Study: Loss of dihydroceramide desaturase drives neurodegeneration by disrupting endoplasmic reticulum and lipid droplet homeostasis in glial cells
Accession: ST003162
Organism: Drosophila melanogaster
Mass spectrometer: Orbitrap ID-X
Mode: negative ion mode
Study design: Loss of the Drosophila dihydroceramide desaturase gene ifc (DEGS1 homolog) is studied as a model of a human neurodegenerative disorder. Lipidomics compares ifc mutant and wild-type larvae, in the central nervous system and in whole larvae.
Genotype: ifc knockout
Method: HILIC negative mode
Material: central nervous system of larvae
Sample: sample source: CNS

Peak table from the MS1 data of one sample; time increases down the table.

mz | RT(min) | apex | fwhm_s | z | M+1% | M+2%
110.025 | 14.43 | 3.2e3 | 35 | - | - | -
94.030 | 14.43 | 2.9e3 | 12 | - | - | -
141.030 | 14.43 | 2.4e3 | 12 | - | - | -
187.098 | 14.43 | 2.2e3 | 43 | - | - | -
216.922 | 14.43 | 2.2e3 | 15 | - | - | -
154.026 | 14.43 | 2.1e3 | 25 | - | - | -
125.024 | 14.43 | 2.1e3 | 10 | - | - | -
151.051 | 14.43 | 2.0e3 | 19 | - | - | -
117.019 | 14.46 | 4.8e3 | 91 | - | - | -
157.123 | 14.46 | 3.9e3 | 12 | - | - | -
125.036 | 14.46 | 3.2e3 | 25 | - | - | -
76.970 | 14.46 | 3.2e3 | 17 | - | - | -
155.046 | 14.46 | 2.6e3 | 48 | - | - | -
162.031 | 14.46 | 2.3e3 | 17 | - | - | -
157.087 | 14.46 | 2.0e3 | 14 | - | - | -
166.054 | 14.49 | 1.4e4 | 176 | 1 | 7 | 7
87.045 | 14.49 | 4.3e3 | 85 | - | - | -
129.056 | 14.49 | 4.0e3 | 29 | - | - | -
111.056 | 14.49 | 3.2e3 | 23 | - | - | -
139.051 | 14.49 | 3.0e3 | 31 | - | - | -
191.020 | 14.49 | 1.9e3 | 39 | - | - | -
148.061 | 14.49 | 1.9e3 | 31 | - | - | -
68.013 | 14.52 | 4.8e3 | 93 | - | - | -
105.046 | 14.52 | 2.4e3 | 39 | - | - | -
127.015 | 14.52 | 2.2e3 | 19 | - | - | -
144.056 | 14.52 | 2.2e3 | 12 | - | - | -
108.020 | 14.52 | 2.1e3 | 17 | - | - | -
160.025 | 14.52 | 1.8e3 | 37 | - | - | -
107.050 | 14.56 | 2.8e3 | 21 | - | - | -
175.960 | 14.56 | 2.2e3 | 15 | - | - | -
82.041 | 14.56 | 1.8e3 | 12 | - | - | -
74.994 | 14.59 | 5.2e3 | 21 | - | - | -
137.035 | 14.59 | 3.7e3 | 21 | - | - | -
107.934 | 14.59 | 3.6e3 | 15 | - | - | -
159.031 | 14.59 | 3.3e3 | 21 | - | - | -
141.030 | 14.59 | 2.6e3 | 12 | - | - | -
120.972 | 14.59 | 2.5e3 | 21 | - | - | -
162.982 | 14.59 | 2.4e3 | 10 | - | - | -
101.036 | 14.59 | 2.2e3 | 45 | - | - | -
154.942 | 14.59 | 2.2e3 | 15 | - | - | -
96.960 | 14.62 | 4.3e3 | 75 | - | - | -
116.025 | 14.62 | 3.0e3 | 12 | - | - | -
94.030 | 14.62 | 2.6e3 | 8 | - | - | -
71.014 | 14.62 | 1.8e3 | 21 | - | - | -
418.843 | 14.62 | 1.7e3 | 46 | - | - | -
255.229 | 14.65 | 8.6e3 | 135 | - | - | -
102.020 | 14.65 | 4.9e3 | 124 | - | - | -
114.936 | 14.65 | 3.6e3 | 17 | - | - | -
125.024 | 14.65 | 2.3e3 | 27 | - | - | -
118.009 | 14.65 | 2.0e3 | 10 | - | - | -
67.030 | 14.65 | 2.0e3 | 33 | - | - | -
124.040 | 14.69 | 5.4e3 | 25 | - | - | -
106.041 | 14.69 | 5.2e3 | 29 | - | - | -
157.123 | 14.69 | 4.3e3 | 25 | - | - | -
96.009 | 14.69 | 3.6e3 | 23 | - | - | -
127.051 | 14.69 | 3.5e3 | 39 | - | - | -
76.970 | 14.69 | 3.0e3 | 17 | - | - | -
118.041 | 14.69 | 2.9e3 | 29 | - | - | -
144.020 | 14.69 | 2.8e3 | 29 | - | - | -
100.004 | 14.69 | 2.0e3 | 29 | - | - | -
278.900 | 14.69 | 1.8e3 | 68 | - | - | -
116.928 | 14.72 | 1.7e4 | 8 | - | - | -
157.052 | 14.72 | 9.5e3 | 14 | - | - | -
107.025 | 14.72 | 3.9e3 | 58 | - | - | -
78.959 | 14.72 | 3.6e3 | 12 | - | - | -
141.030 | 14.72 | 3.2e3 | 12 | - | - | -
116.927 | 14.72 | 3.2e3 | 12 | - | - | -
115.051 | 14.72 | 3.1e3 | 27 | - | - | -
132.057 | 14.72 | 2.2e3 | 50 | - | - | -
122.036 | 14.72 | 2.2e3 | 27 | - | - | -
154.942 | 14.72 | 2.0e3 | 8 | - | - | -
173.494 | 14.75 | 4.4e3 | 37 | - | - | -
171.103 | 14.75 | 3.4e3 | 70 | - | - | -
171.067 | 14.75 | 3.3e3 | 19 | - | - | -
159.031 | 14.75 | 2.9e3 | 8 | - | - | -
94.001 | 14.75 | 2.5e3 | 25 | - | - | -
175.960 | 14.75 | 2.2e3 | 23 | - | - | -
144.056 | 14.75 | 2.0e3 | 14 | - | - | -
85.029 | 14.78 | 3.2e3 | 19 | - | - | -
113.024 | 14.78 | 2.6e3 | 39 | - | - | -
162.031 | 14.78 | 2.1e3 | 10 | - | - | -
135.056 | 14.78 | 2.0e3 | 37 | - | - | -
119.025 | 14.81 | 1.3e4 | 37 | - | - | -
93.019 | 14.81 | 6.3e3 | 21 | - | - | -
132.020 | 14.81 | 5.2e3 | 56 | - | - | -
116.934 | 14.81 | 3.1e3 | 37 | - | - | -
129.019 | 14.81 | 3.0e3 | 56 | - | - | -
150.056 | 14.81 | 2.6e3 | 70 | - | - | -
154.960 | 14.81 | 2.4e3 | 23 | - | - | -
96.045 | 14.81 | 2.1e3 | 33 | - | - | -
73.029 | 14.81 | 1.9e3 | 17 | - | - | -
71.014 | 14.81 | 1.7e3 | 12 | - | - | -
82.030 | 14.85 | 1.5e4 | 207 | - | - | -
111.056 | 14.85 | 4.0e3 | 19 | - | - | -
120.057 | 14.85 | 3.7e3 | 17 | - | - | -
136.051 | 14.85 | 3.5e3 | 68 | - | - | -
94.030 | 14.85 | 3.0e3 | 23 | - | - | -
123.056 | 14.85 | 2.8e3 | 19 | - | - | -
127.015 | 14.85 | 2.6e3 | 27 | - | - | -
144.056 | 14.85 | 2.0e3 | 10 | - | - | -
143.071 | 14.85 | 2.0e3 | 23 | - | - | -
158.082 | 14.85 | 1.9e3 | 33 | - | - | -
170.036 | 14.85 | 1.8e3 | 41 | - | - | -
74.025 | 14.88 | 2.2e4 | 16 | - | - | -
172.063 | 14.88 | 3.5e3 | 52 | - | - | -
112.040 | 14.88 | 3.3e3 | 23 | - | - | -
125.036 | 14.88 | 3.2e3 | 17 | - | - | -
120.972 | 14.88 | 2.7e3 | 19 | - | - | -
108.045 | 14.88 | 2.6e3 | 46 | - | - | -
107.050 | 14.88 | 2.5e3 | 19 | - | - | -
97.040 | 14.91 | 6.3e3 | 19 | - | - | -
78.959 | 14.91 | 4.1e3 | 29 | - | - | -
76.970 | 14.91 | 3.5e3 | 8 | - | - | -
136.040 | 14.91 | 3.4e3 | 46 | - | - | -
132.057 | 14.91 | 2.9e3 | 62 | - | - | -
142.041 | 14.91 | 2.5e3 | 41 | - | - | -
110.036 | 14.91 | 1.7e3 | 29 | - | - | -
157.052 | 14.94 | 9.3e3 | 16 | - | - | -
112.052 | 14.94 | 5.5e3 | 50 | - | - | -
103.015 | 14.94 | 2.9e3 | 29 | - | - | -
129.056 | 14.94 | 2.7e3 | 12 | - | - | -
139.051 | 14.94 | 2.7e3 | 37 | - | - | -
194.868 | 14.94 | 2.5e3 | 58 | - | - | -
196.867 | 14.94 | 2.4e3 | 64 | - | - | -
187.097 | 14.94 | 2.2e3 | 23 | - | - | -
153.030 | 14.94 | 2.1e3 | 46 | - | - | -
113.036 | 14.98 | 2.1e4 | 62 | - | - | -
68.014 | 14.98 | 1.7e4 | 41 | - | - | -
114.936 | 14.98 | 6.3e3 | 21 | - | - | -
138.031 | 14.98 | 4.5e3 | 19 | - | - | -
86.025 | 14.98 | 3.9e3 | 39 | - | - | -
107.050 | 14.98 | 3.0e3 | 43 | - | - | -
154.942 | 14.98 | 3.0e3 | 21 | - | - | -
162.982 | 14.98 | 2.6e3 | 27 | - | - | -
146.036 | 14.98 | 2.2e3 | 27 | - | - | -
117.046 | 14.98 | 2.0e3 | 12 | - | - | -
71.014 | 14.98 | 1.7e3 | 21 | - | - | -
94.980 | 15.01 | 5.0e3 | 12 | - | - | -
137.035 | 15.04 | 3.6e3 | 10 | - | - | -
164.072 | 15.04 | 3.2e3 | 29 | - | - | -
150.056 | 15.04 | 1.9e3 | 12 | - | - | -
194.906 | 15.07 | 5.1e3 | 12 | - | - | -
157.123 | 15.07 | 4.2e3 | 12 | - | - | -
130.041 | 15.07 | 3.7e3 | 52 | - | - | -
115.051 | 15.07 | 3.1e3 | 35 | - | - | -
117.929 | 15.07 | 2.5e3 | 10 | - | - | -
113.024 | 15.07 | 2.4e3 | 35 | - | - | -
67.030 | 15.07 | 2.1e3 | 21 | - | - | -
125.024 | 15.07 | 2.1e3 | 21 | - | - | -
68.014 | 15.11 | 1.6e4 | 17 | - | - | -
157.052 | 15.11 | 8.4e3 | 8 | - | - | -
74.024 | 15.11 | 5.9e3 | 17 | - | - | -
85.029 | 15.11 | 3.1e3 | 29 | - | - | -
175.960 | 15.11 | 2.6e3 | 23 | - | - | -
127.015 | 15.11 | 2.3e3 | 21 | - | - | -
154.026 | 15.11 | 2.2e3 | 41 | - | - | -
135.056 | 15.11 | 1.8e3 | 8 | - | - | -
130.087 | 15.14 | 2.2e4 | 15 | - | - | -
126.903 | 15.14 | 5.7e3 | 23 | - | - | -
112.040 | 15.14 | 3.6e3 | 17 | - | - | -
144.057 | 15.14 | 3.2e3 | 19 | - | - | -
120.057 | 15.14 | 2.9e3 | 17 | - | - | -
99.926 | 15.14 | 2.8e3 | 10 | - | - | -
105.046 | 15.14 | 2.7e3 | 19 | - | - | -
162.031 | 15.14 | 2.6e3 | 52 | - | - | -
153.030 | 15.14 | 1.9e3 | 17 | - | - | -
127.897 | 15.14 | 1.8e3 | 12 | - | - | -
146.025 | 15.14 | 1.8e3 | 17 | - | - | -
88.988 | 15.14 | 1.8e3 | 15 | - | - | -
116.025 | 15.17 | 3.5e3 | 46 | - | - | -
171.103 | 15.17 | 3.1e3 | 31 | - | - | -
155.046 | 15.17 | 2.5e3 | 27 | - | - | -
74.025 | 15.20 | 2.3e4 | 15 | - | - | -
86.025 | 15.20 | 3.5e3 | 19 | - | - | -
122.036 | 15.20 | 1.8e3 | 19 | - | - | -
82.030 | 15.23 | 1.6e4 | 15 | - | - | -
127.897 | 15.23 | 1.9e3 | 10 | - | - | -
130.051 | 15.27 | 4.8e3 | 41 | - | - | -
176.961 | 15.27 | 3.0e3 | 50 | - | - | -
157.087 | 15.27 | 2.1e3 | 46 | - | - | -
157.052 | 15.30 | 8.9e3 | 12 | - | - | -
112.040 | 15.30 | 3.3e3 | 10 | - | - | -
127.051 | 15.30 | 3.0e3 | 14 | - | - | -
116.934 | 15.30 | 2.9e3 | 23 | - | - | -
283.259 | 15.30 | 2.8e3 | 17 | - | - | -
105.046 | 15.30 | 2.7e3 | 10 | - | - | -
120.972 | 15.30 | 2.0e3 | 12 | - | - | -
96.009 | 15.33 | 3.7e3 | 17 | - | - | -
94.030 | 15.33 | 2.9e3 | 19 | - | - | -
108.045 | 15.33 | 2.2e3 | 10 | - | - | -
169.098 | 15.33 | 1.8e3 | 43 | - | - | -
160.025 | 15.33 | 1.8e3 | 37 | - | - | -
101.036 | 15.33 | 1.8e3 | 14 | - | - | -
96.045 | 15.33 | 1.8e3 | 21 | - | - | -
68.014 | 15.36 | 1.6e4 | 17 | - | - | -
138.031 | 15.36 | 4.6e3 | 19 | - | - | -
171.067 | 15.36 | 3.6e3 | 25 | - | - | -
129.056 | 15.36 | 3.3e3 | 27 | - | - | -
143.035 | 15.36 | 3.0e3 | 48 | - | - | -
123.056 | 15.36 | 2.9e3 | 17 | - | - | -
